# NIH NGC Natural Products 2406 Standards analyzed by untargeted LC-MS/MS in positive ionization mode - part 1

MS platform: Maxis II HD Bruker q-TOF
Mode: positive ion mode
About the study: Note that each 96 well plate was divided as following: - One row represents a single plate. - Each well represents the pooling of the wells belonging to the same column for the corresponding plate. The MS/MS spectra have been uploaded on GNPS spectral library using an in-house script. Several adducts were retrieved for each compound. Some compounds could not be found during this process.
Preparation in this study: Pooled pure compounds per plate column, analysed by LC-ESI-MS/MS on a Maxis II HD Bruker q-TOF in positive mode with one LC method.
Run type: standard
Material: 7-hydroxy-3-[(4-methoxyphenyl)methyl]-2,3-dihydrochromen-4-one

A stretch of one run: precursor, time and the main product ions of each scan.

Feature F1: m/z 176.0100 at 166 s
85.9999 : 8%, 86.9935 : 15%, 95.0080 : 100%, 95.9999 : 7%, 104.0153 : 47%
104.9973 : 8%, 109.9888 : 7%, 116.0048 : 25%, 118.9913 : 5%, 119.9985 : 4%
120.9542 : 4%, 125.0126 : 14%, 146.0084 : 15%

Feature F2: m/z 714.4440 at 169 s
95.0871 : 19%, 134.1049 : 20%, 137.0972 : 21%, 145.1011 : 14%, 162.1378 : 13%
173.1329 : 18%, 175.1497 : 17%, 187.1539 : 13%, 205.1178 : 20%, 211.1521 : 14%
225.1614 : 15%, 343.2245 : 21%, 435.3271 : 14%, 437.3469 : 13%, 463.3325 : 25%
481.3311 : 100%, 482.3297 : 19%, 499.3074 : 21%, 499.3488 : 59%, 505.2780 : 15%
605.8057 : 13%, 714.4409 : 15%

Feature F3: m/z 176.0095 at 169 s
77.9891 : 16%, 78.9918 : 11%, 85.9787 : 9%, 86.0044 : 50%, 86.9918 : 11%
95.0073 : 100%, 97.0002 : 27%, 104.0137 : 77%, 116.0059 : 80%, 117.1368 : 14%
120.0019 : 9%, 125.0099 : 29%, 137.0029 : 10%, 146.0096 : 7%, 147.0053 : 9%
152.9864 : 5%

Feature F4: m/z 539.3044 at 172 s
85.0651 : 6%, 93.0708 : 5%, 109.1018 : 6%, 121.0999 : 6%, 145.1005 : 8%
157.1020 : 7%, 181.1259 : 7%, 255.1783 : 7%, 275.1721 : 8%, 283.1755 : 7%
293.1924 : 6%, 301.1796 : 6%, 311.2025 : 8%, 313.2218 : 8%, 331.2271 : 17%
359.2193 : 12%, 407.2604 : 23%, 425.2712 : 59%, 426.2720 : 6%, 443.2796 : 47%
461.2933 : 100%, 462.2963 : 23%

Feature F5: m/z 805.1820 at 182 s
254.0565 : 6%, 282.0536 : 14%, 300.0611 : 8%, 315.0870 : 100%, 316.0930 : 17%
317.0935 : 3%, 389.0602 : 12%, 407.0676 : 16%, 408.0721 : 5%, 667.1186 : 23%
668.1257 : 6%, 685.1288 : 26%, 686.1205 : 8%

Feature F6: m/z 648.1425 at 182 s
254.0568 : 8%, 282.0529 : 18%, 283.0630 : 6%, 299.0686 : 3%, 300.0658 : 12%
315.0871 : 100%, 316.0936 : 17%, 337.0710 : 12%, 346.0338 : 7%, 389.0608 : 15%
407.0648 : 24%, 408.0717 : 5%

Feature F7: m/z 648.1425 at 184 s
93.0706 : 6%, 128.1463 : 7%, 137.0656 : 4%, 138.0665 : 6%, 236.1027 : 4%
254.0619 : 10%, 282.0565 : 29%, 300.0494 : 4%, 301.0786 : 5%, 315.0447 : 4%
315.0854 : 100%, 316.0867 : 12%, 322.1732 : 4%, 327.1286 : 5%, 328.0336 : 8%
345.1053 : 5%, 346.0399 : 7%, 352.2164 : 4%, 389.0500 : 11%, 407.0627 : 24%
408.0595 : 7%, 485.3849 : 4%

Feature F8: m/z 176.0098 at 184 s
76.9977 : 7%, 77.9861 : 5%, 86.0013 : 24%, 86.9898 : 13%, 94.9701 : 14%
94.9818 : 16%, 95.0079 : 100%, 96.0011 : 22%, 97.0043 : 10%, 97.9954 : 5%
104.0154 : 77%, 105.0152 : 6%, 113.0184 : 7%, 115.9651 : 7%, 116.0073 : 46%
120.0032 : 7%, 125.0131 : 7%, 138.9696 : 7%, 146.0102 : 12%, 156.9818 : 7%
159.9786 : 12%

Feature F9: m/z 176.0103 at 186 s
86.0039 : 37%, 86.9946 : 4%, 87.9976 : 4%, 94.9156 : 4%, 95.0097 : 100%
96.0044 : 16%, 97.0095 : 4%, 103.9938 : 6%, 104.0145 : 48%, 107.0005 : 4%
108.9979 : 3%, 116.0068 : 35%, 125.0099 : 6%, 146.0064 : 7%, 170.9818 : 3%

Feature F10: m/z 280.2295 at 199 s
102.0368 : 4%, 158.0761 : 4%, 168.0571 : 4%, 179.0866 : 7%, 180.0902 : 12%
181.0651 : 5%, 191.0758 : 6%, 193.0684 : 4%, 207.0809 : 14%, 208.0868 : 24%
209.0894 : 13%, 219.0778 : 8%, 220.0846 : 13%, 221.0591 : 4%, 234.0960 : 4%
235.0750 : 23%, 236.0822 : 84%, 237.0872 : 100%, 248.0760 : 8%, 264.0766 : 5%
265.0863 : 16%, 266.0882 : 5%

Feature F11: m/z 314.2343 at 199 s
80.9201 : 11%, 81.0732 : 19%, 96.0062 : 14%, 98.0326 : 10%, 108.0210 : 43%
116.0070 : 14%, 119.0637 : 16%, 123.1177 : 10%, 154.0229 : 17%, 224.1685 : 16%
225.0517 : 10%, 226.0582 : 10%, 233.0251 : 14%, 235.0553 : 11%, 246.0500 : 22%
250.0942 : 38%, 254.0593 : 95%, 270.0575 : 22%, 280.2289 : 100%, 282.0491 : 31%
297.0891 : 14%, 299.0567 : 17%

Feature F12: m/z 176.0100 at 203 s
79.0209 : 5%, 85.9896 : 5%, 86.0052 : 23%, 86.9895 : 19%, 87.0928 : 6%
87.9960 : 6%, 95.0093 : 100%, 95.9972 : 7%, 99.0037 : 7%, 103.9925 : 5%
104.0151 : 40%, 105.0136 : 15%, 108.0021 : 6%, 116.0029 : 9%, 118.9493 : 8%
125.0115 : 11%, 146.0077 : 13%

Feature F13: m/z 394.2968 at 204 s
86.0959 : 66%, 87.0987 : 13%, 93.0700 : 8%, 105.0478 : 8%, 109.0365 : 6%
109.1029 : 10%, 110.0948 : 13%, 112.0769 : 19%, 127.0741 : 12%, 138.0921 : 20%
140.1077 : 11%, 152.1102 : 9%, 164.1043 : 7%, 168.1029 : 13%, 170.1192 : 11%
187.1156 : 7%, 275.1507 : 6%, 292.2328 : 7%, 308.2241 : 28%, 376.2897 : 100%
377.2901 : 24%, 394.2982 : 30%

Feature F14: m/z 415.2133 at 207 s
70.0376 : 5%, 83.0479 : 9%, 86.0977 : 13%, 88.1026 : 6%, 91.0561 : 26%
105.0660 : 6%, 107.0829 : 13%, 115.0561 : 5%, 119.0871 : 100%, 120.0886 : 9%
133.0658 : 8%, 134.0695 : 5%, 135.0787 : 29%, 151.0408 : 10%, 153.1013 : 5%
166.0825 : 6%, 175.0388 : 6%, 176.0449 : 8%, 253.2123 : 5%, 277.1219 : 7%
331.1245 : 5%, 398.2327 : 5%

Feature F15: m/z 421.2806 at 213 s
86.0960 : 25%, 95.0856 : 4%, 112.0752 : 3%, 131.0488 : 4%, 135.0443 : 82%
136.0465 : 7%, 161.0608 : 9%, 166.1238 : 5%, 173.0630 : 4%, 185.0618 : 4%
201.0887 : 3%, 213.0911 : 4%, 225.1266 : 6%, 241.1240 : 4%, 255.1390 : 18%
301.1472 : 5%, 386.2336 : 100%, 387.2345 : 21%

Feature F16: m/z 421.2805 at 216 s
79.0545 : 4%, 86.0951 : 14%, 95.0867 : 7%, 115.0559 : 4%, 131.0531 : 6%
135.0145 : 5%, 135.0446 : 100%, 136.0438 : 10%, 137.0508 : 6%, 138.0985 : 4%
143.0436 : 5%, 145.0642 : 4%, 171.0698 : 4%, 187.0791 : 7%, 197.0992 : 4%
226.1301 : 4%, 255.1423 : 6%, 301.1478 : 7%, 304.1254 : 4%, 313.1437 : 5%
350.1790 : 7%, 386.2365 : 65%

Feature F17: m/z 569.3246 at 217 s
86.0964 : 12%, 95.0863 : 4%, 110.0243 : 8%, 135.0433 : 34%, 161.0600 : 5%
166.0871 : 51%, 167.0890 : 4%, 184.0949 : 6%, 185.0611 : 4%, 213.0924 : 3%
225.1296 : 3%, 255.1378 : 6%, 386.2333 : 100%, 387.2365 : 15%, 551.3146 : 17%
552.3210 : 4%, 569.3212 : 4%

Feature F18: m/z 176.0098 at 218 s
85.9071 : 8%, 86.0022 : 27%, 86.9933 : 16%, 87.9868 : 3%, 95.0086 : 100%
96.0069 : 7%, 104.0153 : 60%, 108.0112 : 8%, 116.0072 : 23%, 125.0117 : 25%
129.0049 : 12%, 136.9986 : 5%, 138.9734 : 6%, 146.0072 : 7%, 156.9839 : 6%

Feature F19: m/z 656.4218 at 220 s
109.1037 : 12%, 123.1157 : 15%, 149.1336 : 9%, 157.0188 : 7%, 187.0270 : 11%
193.0308 : 15%, 205.1979 : 32%, 206.2000 : 11%, 222.2249 : 26%, 223.1351 : 7%
301.2171 : 18%, 318.1270 : 8%, 319.2341 : 12%, 320.2341 : 36%, 347.7090 : 10%
363.1515 : 8%, 375.1838 : 26%, 376.1804 : 8%, 393.1961 : 100%, 397.1808 : 8%
411.2087 : 10%, 497.3291 : 10%

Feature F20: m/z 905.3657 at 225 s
314.1043 : 3%, 315.1111 : 6%, 316.1035 : 4%, 317.1164 : 100%, 318.1192 : 14%
335.1268 : 14%, 611.2535 : 3%

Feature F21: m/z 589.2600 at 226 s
121.0653 : 21%, 133.0646 : 21%, 135.0454 : 4%, 137.0602 : 5%, 144.0561 : 5%
159.0806 : 9%, 161.0602 : 42%, 187.0767 : 13%, 277.1227 : 5%, 295.1333 : 100%
296.1375 : 18%

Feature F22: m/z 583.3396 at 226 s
107.0469 : 16%, 110.0239 : 16%, 133.0592 : 10%, 135.0423 : 100%, 137.0567 : 13%
147.0829 : 17%, 150.0304 : 10%, 166.0871 : 64%, 168.1014 : 11%, 173.0603 : 11%
199.0760 : 14%, 209.0970 : 10%, 281.1561 : 24%, 282.1573 : 14%, 295.1340 : 13%
309.1478 : 10%, 327.1654 : 32%, 365.1946 : 10%, 400.2519 : 65%, 401.2525 : 10%
492.2313 : 14%, 565.3228 : 21%

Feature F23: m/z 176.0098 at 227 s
86.0050 : 23%, 86.9913 : 8%, 94.8975 : 7%, 94.9768 : 13%, 95.0099 : 100%
96.0054 : 8%, 104.0167 : 35%, 105.0110 : 11%, 107.9927 : 11%, 113.0197 : 9%
116.0048 : 37%, 125.0122 : 26%, 133.0493 : 5%

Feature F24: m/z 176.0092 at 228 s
86.0035 : 34%, 86.9590 : 8%, 86.9934 : 28%, 91.8595 : 14%, 95.0099 : 100%
104.0122 : 25%, 116.0056 : 19%, 117.0003 : 11%, 125.0099 : 20%, 126.1620 : 4%
146.0060 : 11%

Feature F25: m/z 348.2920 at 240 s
79.0522 : 13%, 91.0562 : 10%, 95.0484 : 7%, 107.0463 : 11%, 107.0837 : 8%
116.0605 : 9%, 117.0414 : 11%, 120.0803 : 10%, 131.0849 : 24%, 145.0992 : 46%
146.1027 : 8%, 147.0813 : 9%, 149.1364 : 7%, 227.1080 : 8%, 229.1074 : 6%
229.1984 : 100%, 230.1694 : 12%, 230.1937 : 17%, 247.2048 : 69%, 348.2911 : 24%

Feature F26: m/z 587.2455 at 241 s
133.0645 : 23%, 161.0594 : 100%, 291.1015 : 10%, 425.1731 : 29%, 426.1750 : 6%
453.1766 : 7%

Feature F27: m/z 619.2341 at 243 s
121.0650 : 33%, 122.0686 : 7%, 133.0657 : 15%, 135.0424 : 20%, 149.0597 : 9%
161.0585 : 100%, 162.0631 : 8%, 173.0618 : 6%, 248.0879 : 7%, 251.1065 : 14%
253.0894 : 12%, 275.1015 : 6%, 307.0948 : 44%, 308.1028 : 11%, 319.0949 : 9%
361.1069 : 11%, 411.1626 : 19%, 412.1629 : 6%, 439.1562 : 12%, 453.1680 : 7%
457.1714 : 11%, 469.1650 : 9%

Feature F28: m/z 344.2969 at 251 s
79.0561 : 7%, 81.0370 : 4%, 81.0735 : 8%, 84.0814 : 5%, 86.0956 : 9%
91.0548 : 4%, 93.0696 : 6%, 105.0423 : 4%, 105.0730 : 3%, 107.0835 : 3%
111.8633 : 3%, 112.0753 : 14%, 138.0945 : 6%, 145.1036 : 4%, 151.1041 : 4%
159.1154 : 4%, 162.1290 : 5%, 164.1124 : 3%, 234.1931 : 3%, 274.2242 : 2%
344.2969 : 100%

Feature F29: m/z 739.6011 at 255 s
86.0957 : 5%, 112.0767 : 13%, 135.0447 : 15%, 344.2973 : 100%, 345.3000 : 19%
360.2929 : 22%, 361.2964 : 7%, 362.3061 : 5%, 370.2403 : 62%, 371.2445 : 12%
382.2763 : 4%

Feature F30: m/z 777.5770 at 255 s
160.0726 : 4%, 201.1127 : 5%, 214.1222 : 5%, 257.1755 : 6%, 286.1823 : 3%
298.1799 : 41%, 299.1841 : 6%, 312.1978 : 8%, 326.2117 : 54%, 327.2146 : 11%
340.2249 : 5%, 382.2743 : 8%, 400.2848 : 100%, 401.2874 : 18%
